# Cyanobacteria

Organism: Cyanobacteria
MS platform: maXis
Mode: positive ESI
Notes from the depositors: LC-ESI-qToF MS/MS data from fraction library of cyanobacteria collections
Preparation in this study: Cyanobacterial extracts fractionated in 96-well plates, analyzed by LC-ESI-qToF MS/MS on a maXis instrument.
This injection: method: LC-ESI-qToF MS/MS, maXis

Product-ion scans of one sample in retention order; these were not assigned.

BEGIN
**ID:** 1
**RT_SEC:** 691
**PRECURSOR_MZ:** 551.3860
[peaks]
149.0354; 647 / 158.9625; 561 / 254.2877; 507 /
256.2691; 507 / 291.8904; 572 / 298.3488; 539 /
508.5471; 10000 / 508.6108; 550 / 509.5514; 3765 /
548.5779; 723
END

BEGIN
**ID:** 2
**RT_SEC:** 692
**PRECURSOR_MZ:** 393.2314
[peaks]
149.0229; 5051 / 158.9603; 7169 / 195.1308; 4140 /
201.2554; 5051 / 226.9554; 10000 / 325.1538; 4343 /
329.1062; 4140 / 353.1722; 4140 / 379.3849; 5957 /
391.2104; 4241
END

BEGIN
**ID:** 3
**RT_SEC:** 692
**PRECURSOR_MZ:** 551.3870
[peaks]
221.1520; 728 / 237.1624; 432 / 337.1666; 423 /
508.5456; 10000 / 509.5487; 2234 / 510.5461; 1379 /
549.3520; 406 / 549.8303; 474
END

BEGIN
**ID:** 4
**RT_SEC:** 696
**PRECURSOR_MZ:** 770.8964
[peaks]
158.9639; 1677 / 226.9504; 10000 / 362.9247; 3132 /
430.9108; 2444 / 498.9054; 2344 / 556.4062; 1172 /
566.8867; 2869 / 567.8889; 1536 / 633.3976; 1132 /
634.8786; 2727
END

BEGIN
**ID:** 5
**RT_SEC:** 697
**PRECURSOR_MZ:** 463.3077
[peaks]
128.1505; 2151 / 158.9614; 4360 / 207.9621; 2209 /
226.9494; 10000 / 271.7923; 2559 / 392.9987; 2209 /
393.2017; 4419 / 460.4223; 2500 / 461.1742; 2617 /
461.2906; 2384
END

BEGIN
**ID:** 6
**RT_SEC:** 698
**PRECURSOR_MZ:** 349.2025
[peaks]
212.1157; 5971 / 237.1072; 5971 / 242.0049; 7015 /
281.1807; 6569 / 289.1151; 5971 / 307.1437; 5525 /
347.1296; 4179 / 347.1715; 10000 / 347.3431; 5525
END

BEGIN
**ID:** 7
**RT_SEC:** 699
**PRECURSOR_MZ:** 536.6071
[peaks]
226.9496; 7047 / 265.9649; 6440 / 284.2916; 7199 /
471.7917; 4924 / 472.8095; 5227 / 494.5313; 9170 /
495.5315; 8412 / 530.8435; 4924 / 534.4608; 5000 /
534.5507; 10000
END

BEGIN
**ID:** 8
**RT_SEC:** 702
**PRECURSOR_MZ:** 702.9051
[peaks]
158.9615; 2742 / 226.9496; 10000 / 294.9425; 1337 /
362.9264; 2046 / 430.9144; 6851 / 498.9001; 1228 /
566.8820; 1760 / 698.9900; 2620 / 699.4954; 2292 /
700.0000; 1268
END

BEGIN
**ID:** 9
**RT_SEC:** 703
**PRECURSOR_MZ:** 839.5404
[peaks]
158.9659; 2060 / 226.9510; 10000 / 270.9846; 1367 /
362.9290; 1941 / 430.9130; 2396 / 498.9020; 2237 /
566.8853; 3031 / 583.2521; 6533 / 584.2569; 2119 /
585.2440; 1287
END

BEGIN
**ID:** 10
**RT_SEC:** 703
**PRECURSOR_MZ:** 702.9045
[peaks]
158.9640; 4119 / 226.9505; 7773 / 362.9281; 10000 /
430.9140; 5923 / 498.9032; 2142 / 566.8979; 2668 /
698.9882; 4370 / 699.4969; 4224 / 699.9816; 1366 /
701.4003; 2164
END

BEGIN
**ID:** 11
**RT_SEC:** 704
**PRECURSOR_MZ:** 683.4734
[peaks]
120.0483; 10000 / 158.9703; 10000 / 311.3014; 8850 /
521.6047; 9175 / 598.3980; 9175 / 615.1492; 8524 /
680.4110; 8193 / 680.9770; 9506 / 681.4633; 9012 /
681.6760; 8356
END

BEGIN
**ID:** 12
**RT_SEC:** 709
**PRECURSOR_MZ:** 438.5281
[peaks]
158.9645; 3671 / 167.0056; 3202 / 167.0364; 2968 /
197.1569; 3984 / 215.2545; 5155 / 226.9527; 3046 /
237.0763; 4375 / 371.1566; 10000 / 424.3875; 3125 /
435.4797; 3046
END

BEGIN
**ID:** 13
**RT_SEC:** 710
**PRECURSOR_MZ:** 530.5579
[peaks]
158.9634; 2524 / 226.9505; 10000 / 265.9547; 1704 /
305.1730; 1476 / 329.9050; 1672 / 353.8350; 1771 /
362.9247; 1837 / 393.9469; 1541 / 528.5486; 2000 /
528.5964; 1640
END

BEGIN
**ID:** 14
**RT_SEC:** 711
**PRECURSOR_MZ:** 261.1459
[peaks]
151.1125; 4884 / 188.1416; 5815 / 191.9746; 5349 /
258.9999; 4304 / 259.0255; 4304 / 259.0833; 3722 /
259.1123; 10000 / 259.1505; 4767 / 259.2081; 5466 /
259.2818; 6048
END

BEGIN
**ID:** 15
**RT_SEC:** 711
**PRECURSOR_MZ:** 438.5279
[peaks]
183.0984; 5921 / 184.8882; 6580 / 271.2058; 5788 /
283.3175; 5526 / 291.9344; 5526 / 368.0015; 5526 /
369.2013; 5788 / 371.1702; 10000 / 372.1825; 5788 /
381.0152; 5526
END

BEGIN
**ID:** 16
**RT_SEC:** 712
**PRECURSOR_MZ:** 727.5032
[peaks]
226.9534; 7163 / 320.9012; 4165 / 438.2053; 4332 /
451.9261; 4498 / 456.8325; 4083 / 592.8275; 5414 /
685.4406; 10000 / 686.4470; 6667 / 687.4335; 4749 /
713.2021; 4583
END

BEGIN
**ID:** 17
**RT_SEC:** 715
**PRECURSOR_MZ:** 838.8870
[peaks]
227.0606; 10000 / 295.0843; 2634 / 363.1016; 4492 /
371.3398; 2030 / 431.1161; 4189 / 537.4822; 1339 /
567.1618; 2915 / 568.1644; 1166 / 703.1981; 4839 /
771.2181; 1965
END

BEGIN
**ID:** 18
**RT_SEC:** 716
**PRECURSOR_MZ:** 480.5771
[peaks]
188.8062; 3834 / 217.2060; 4168 / 229.0788; 5000 /
372.0468; 3750 / 441.5108; 10000 / 445.4930; 4833 /
475.0300; 4248 / 475.3598; 5084 / 478.3332; 3917 /
478.5073; 4415
END

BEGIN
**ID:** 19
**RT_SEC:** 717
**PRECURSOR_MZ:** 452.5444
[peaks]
159.0413; 8165 / 173.1617; 8571 / 252.9924; 8782 /
259.1532; 7556 / 319.0219; 8782 / 319.1428; 7962 /
363.1005; 7556 / 385.4270; 8368 / 449.5268; 10000 /
450.4218; 8782
END

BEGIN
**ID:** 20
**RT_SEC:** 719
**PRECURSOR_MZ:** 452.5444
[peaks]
173.1642; 9004 / 188.1749; 7801 / 217.0267; 9801 /
254.2667; 8399 / 371.3438; 7801 / 385.3994; 7601 /
410.0099; 7801 / 413.4514; 7199 / 450.4259; 10000
END

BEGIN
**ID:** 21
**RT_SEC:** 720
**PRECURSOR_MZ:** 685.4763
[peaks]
159.0414; 1040 / 189.1837; 1189 / 235.0374; 1125 /
266.0845; 1104 / 297.3272; 1125 / 383.1637; 1083 /
402.4594; 1019 / 547.7447; 1146 / 621.7150; 1210 /
683.7662; 10000
END

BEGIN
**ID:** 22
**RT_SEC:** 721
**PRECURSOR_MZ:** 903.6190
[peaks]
159.0398; 2559 / 227.0595; 10000 / 253.0020; 1562 /
431.1207; 2910 / 499.1331; 2207 / 635.1765; 2422 /
636.1981; 1582 / 661.6210; 2188 / 703.1971; 2051 /
839.9015; 2422
END

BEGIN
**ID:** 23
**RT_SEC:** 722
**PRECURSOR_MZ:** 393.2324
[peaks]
121.0879; 3500 / 159.0420; 10000 / 195.2336; 3215 /
228.0618; 3144 / 325.3470; 3144 / 328.1214; 3359 /
333.4035; 3787 / 376.4258; 3572 / 390.4544; 4787 /
391.3795; 3500
END

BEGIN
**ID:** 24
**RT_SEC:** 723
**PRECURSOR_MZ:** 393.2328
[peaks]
149.0965; 4033 / 159.0426; 9748 / 227.0604; 10000 /
229.1061; 3445 / 252.1703; 3864 / 351.9747; 3445 /
354.9763; 3445 / 390.4442; 3864 / 391.3332; 4283 /
391.4382; 3614
END

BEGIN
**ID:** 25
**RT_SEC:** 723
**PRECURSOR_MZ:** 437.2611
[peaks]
164.8630; 4801 / 185.9776; 6396 / 301.9727; 7463 /
320.9061; 6266 / 357.3243; 6132 / 394.1803; 5199 /
429.1749; 5997 / 434.4990; 10000 / 435.4248; 6266 /
435.4991; 5334
END

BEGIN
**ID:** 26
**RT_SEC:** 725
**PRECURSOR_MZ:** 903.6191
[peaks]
159.0377; 2056 / 227.0602; 10000 / 257.0842; 1638 /
363.1028; 1620 / 431.1228; 3328 / 575.5461; 2771 /
576.5598; 1708 / 635.1884; 1342 / 703.2079; 2944 /
840.8907; 1481
END

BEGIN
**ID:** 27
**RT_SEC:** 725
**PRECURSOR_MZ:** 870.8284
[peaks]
159.0388; 3467 / 227.0598; 10000 / 295.0753; 1544 /
363.1032; 2260 / 431.1244; 4810 / 499.1304; 1722 /
567.1603; 3354 / 584.5388; 1454 / 703.2068; 1857 /
867.9955; 1477
END

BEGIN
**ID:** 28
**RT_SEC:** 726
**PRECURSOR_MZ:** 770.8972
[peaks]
159.0386; 3750 / 201.0476; 1539 / 227.0600; 10000 /
363.1016; 1975 / 431.1208; 4602 / 499.1430; 4546 /
567.1570; 2119 / 568.1597; 1177 / 635.1845; 2156 /
703.2062; 1340
END

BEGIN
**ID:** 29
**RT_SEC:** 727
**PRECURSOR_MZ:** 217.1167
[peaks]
65.0435; 6974 / 122.1172; 5132 / 146.9802; 6581 /
149.0509; 5132 / 176.9067; 5396 / 189.2165; 5660 /
198.0357; 7372 / 215.1335; 5132 / 215.2288; 10000
END

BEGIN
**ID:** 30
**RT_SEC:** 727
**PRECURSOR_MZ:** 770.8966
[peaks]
159.0410; 4651 / 227.0598; 10000 / 357.3876; 956 /
363.1001; 2578 / 431.1228; 4004 / 499.1375; 2593 /
500.1459; 1135 / 567.1668; 2998 / 635.1847; 891 /
742.2499; 859
END
